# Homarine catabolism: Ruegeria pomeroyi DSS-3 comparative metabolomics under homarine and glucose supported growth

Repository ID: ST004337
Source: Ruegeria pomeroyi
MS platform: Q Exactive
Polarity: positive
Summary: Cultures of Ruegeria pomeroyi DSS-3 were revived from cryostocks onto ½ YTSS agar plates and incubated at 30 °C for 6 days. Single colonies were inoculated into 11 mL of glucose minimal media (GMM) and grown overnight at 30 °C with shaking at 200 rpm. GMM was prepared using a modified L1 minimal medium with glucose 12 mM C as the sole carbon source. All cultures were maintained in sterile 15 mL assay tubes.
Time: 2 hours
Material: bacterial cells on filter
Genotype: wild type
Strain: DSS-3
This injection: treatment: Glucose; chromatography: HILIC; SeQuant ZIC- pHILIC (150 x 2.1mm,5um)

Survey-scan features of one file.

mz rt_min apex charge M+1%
164.057 7.55 4.6e5 1 6
133.099 7.57 1.5e6 1 6
132.102 7.57 7.0e5 - -
186.039 7.57 3.4e5 1 8
86.097 7.58 2.6e5 - -
183.016 7.60 2.7e5 - -
87.094 7.61 5.2e5 - -
141.113 7.63 2.8e5 1 8
181.011 7.64 6.6e7 1 3
98.072 7.64 2.2e6 - -
141.074 7.64 1.9e6 - -
180.008 7.64 1.2e6 - -
112.087 7.64 1.0e6 - -
101.071 7.64 9.5e5 - -
73.077 7.64 9.0e5 - -
110.072 7.64 8.0e5 - -
97.077 7.64 7.2e5 - -
140.082 7.64 6.7e5 - -
138.055 7.64 3.9e5 - -
122.072 7.64 3.7e5 - -
117.066 7.64 3.2e5 - -
114.066 7.64 3.0e5 - -
126.066 7.64 2.9e5 - -
99.056 7.64 2.8e5 - -
95.061 7.64 2.7e5 - -
75.056 7.64 2.6e5 - -
102.067 7.64 2.4e5 - -
125.082 7.64 2.2e5 - -
113.071 7.64 2.1e5 - -
125.071 7.64 2.0e5 - -
100.051 7.64 1.9e5 - -
138.066 7.64 1.9e5 - -
171.113 7.67 1.6e6 - -
146.980 7.69 3.7e5 - -
126.104 7.78 2.2e5 - -
124.100 7.80 4.2e7 - -
123.097 7.80 1.1e6 - -
123.103 7.80 3.7e5 - -
118.087 7.81 9.8e6 1 6
182.153 7.81 4.1e5 - -
64.017 7.83 1.9e5 - -
144.982 7.84 7.7e5 1 6
139.143 7.84 2.4e5 - -
118.065 7.89 3.8e5 - -
208.116 7.92 2.0e5 - -
190.107 7.94 1.0e6 - -
139.050 7.96 2.4e5 1 8
139.143 8.12 4.8e5 1 7
98.072 8.20 3.2e5 - -
73.077 8.20 2.4e5 - -
101.071 8.20 2.4e5 - -
118.065 8.24 3.7e5 - -
134.081 8.39 1.9e5 1 7
112.051 8.57 2.5e5 1 4
104.071 8.61 4.6e6 1 5
86.061 8.64 3.7e5 - -
62.061 8.68 3.6e5 - -
130.159 8.70 5.8e5 1 10
258.118 8.72 2.9e5 - -
177.036 8.75 3.6e6 1 5
218.063 8.75 2.6e5 1 11
156.051 8.75 2.4e5 1 8
309.101 8.75 2.0e5 1 8
155.054 8.76 2.2e7 1 4
152.057 8.76 6.8e5 1 6
193.010 8.76 6.6e5 1 5
331.083 8.76 5.5e5 1 9
72.081 8.76 4.7e5 1 5
126.137 8.86 1.5e6 1 6
80.132 8.86 5.0e5 1 5
295.129 8.89 3.8e5 - -
283.126 8.92 1.9e5 1 15
338.342 8.97 3.9e5 - -
118.065 8.97 3.9e5 - -
212.095 9.05 6.6e6 1 7
261.145 9.05 3.6e6 1 13
122.081 9.08 2.0e6 1 4
194.085 9.09 3.1e5 - -
114.092 9.09 2.2e5 - -
118.065 9.25 3.8e5 - -
114.092 9.35 2.1e5 - -
70.066 9.38 3.9e5 1 6
116.071 9.39 3.8e6 1 6
121.102 9.39 2.5e5 - -
123.115 9.41 3.9e6 1 6
122.108 9.41 9.6e5 - -
77.110 9.42 3.1e5 1 6
182.081 9.47 1.9e5 1 13
73.077 9.50 1.4e6 - -
98.072 9.50 1.3e6 - -
101.071 9.50 1.2e6 - -
97.076 9.50 8.0e5 - -
181.011 9.50 7.2e5 - -
141.074 9.50 6.9e5 - -
112.087 9.50 6.6e5 - -
124.100 9.50 6.1e5 - -
110.072 9.50 5.1e5 - -
155.054 9.50 5.1e5 - -
140.082 9.50 4.4e5 - -
124.087 9.50 3.8e5 - -
102.067 9.50 2.9e5 - -
122.072 9.50 2.4e5 - -
126.066 9.50 2.3e5 - -
142.080 9.50 2.2e5 - -
85.077 9.50 2.1e5 - -
113.071 9.50 2.1e5 - -
89.072 9.50 2.1e5 - -
111.092 9.50 2.0e5 - -
99.056 9.50 2.0e5 - -
103.087 9.50 1.9e5 - -
177.044 9.59 5.1e5 - -
713.067 9.61 6.5e6 1 11
711.070 9.61 5.5e6 - -
717.061 9.61 3.0e6 - -
179.041 9.61 5.1e5 - -
716.061 9.61 4.7e5 - -
551.062 9.61 4.4e5 - -
336.053 9.61 4.4e5 - -
607.060 9.61 2.9e5 1 54
556.054 9.61 2.4e5 1 39
719.058 9.63 1.3e6 - -
161.092 9.63 8.8e5 1 7
446.054 9.63 7.0e5 - -
118.065 9.63 4.2e5 - -
501.054 9.63 4.1e5 - -
144.066 9.63 2.7e5 1 9
279.101 9.64 3.7e5 1 15
503.051 9.64 2.1e5 - -
205.118 9.64 2.0e5 1 10
418.553 9.64 1.9e5 - -
340.047 9.66 7.0e5 - -
553.059 9.66 6.1e5 - -
448.051 9.67 4.2e5 - -
442.060 9.67 2.2e5 - -
555.056 9.69 3.5e5 - -
342.044 9.69 3.0e5 - -
393.050 9.69 2.8e5 - -
287.044 9.69 1.9e5 - -
715.064 9.70 5.3e6 - -
709.073 9.70 2.8e6 1 11
338.050 9.70 8.6e5 - -
707.076 9.70 7.0e5 - -
391.053 9.70 2.9e5 - -
660.064 9.70 2.2e5 1 12
450.048 9.70 1.9e5 - -
444.057 9.72 6.1e5 - -
605.063 9.72 2.7e5 1 62
285.047 9.72 2.6e5 - -
718.059 9.72 2.3e5 - -
552.060 9.73 6.5e5 - -
712.068 9.73 6.4e5 - -
499.057 9.73 5.9e5 - -
550.063 9.73 3.1e5 - -
658.067 9.75 2.0e5 - -
554.057 9.77 5.2e5 - -
497.060 9.77 4.4e5 - -
721.055 9.78 4.1e5 - -
118.065 9.86 4.0e5 - -
247.129 9.92 4.7e6 1 11
102.128 10.01 4.5e5 - -
80.948 10.11 2.2e5 - -
86.061 10.16 3.1e5 - -
104.071 10.17 3.8e6 1 5
234.077 10.43 4.2e5 - -
114.092 10.43 2.1e5 - -
120.066 10.47 1.2e6 1 5
74.061 10.47 2.0e5 1 4
130.047 10.50 8.2e5 1 2
174.011 10.52 2.4e5 - -
290.135 10.63 3.0e5 1 12
276.070 10.66 3.2e5 1 11
114.092 10.68 2.1e5 - -
64.017 10.71 2.0e5 - -
118.065 10.75 4.0e5 - -
129.066 10.81 2.7e5 1 6
128.954 10.89 2.4e5 - -
118.065 11.04 4.1e5 - -
138.088 11.04 2.1e5 - -
62.061 11.06 7.3e5 1 4
181.127 11.07 5.7e5 - -
90.056 11.09 3.9e6 1 3
93.074 11.10 4.4e6 1 3
185.032 11.16 6.6e5 - -
169.058 11.18 6.1e6 1 6
191.040 11.18 6.1e5 - -
151.048 11.18 5.9e5 1 9
152.032 11.18 2.9e5 - -
225.054 11.18 2.5e5 - -
147.076 11.19 7.9e7 1 6
171.076 11.19 3.2e6 1 8
101.071 11.19 8.2e5 1 7
315.127 11.19 3.4e5 - -
130.050 11.21 4.5e7 1 6
84.045 11.21 9.3e6 1 5
293.145 11.22 2.6e5 - -
148.074 11.24 6.0e5 - -
348.070 11.24 4.9e5 1 11
353.055 11.25 2.2e6 - -
375.037 11.25 2.5e5 - -
123.041 11.27 5.3e5 1 17
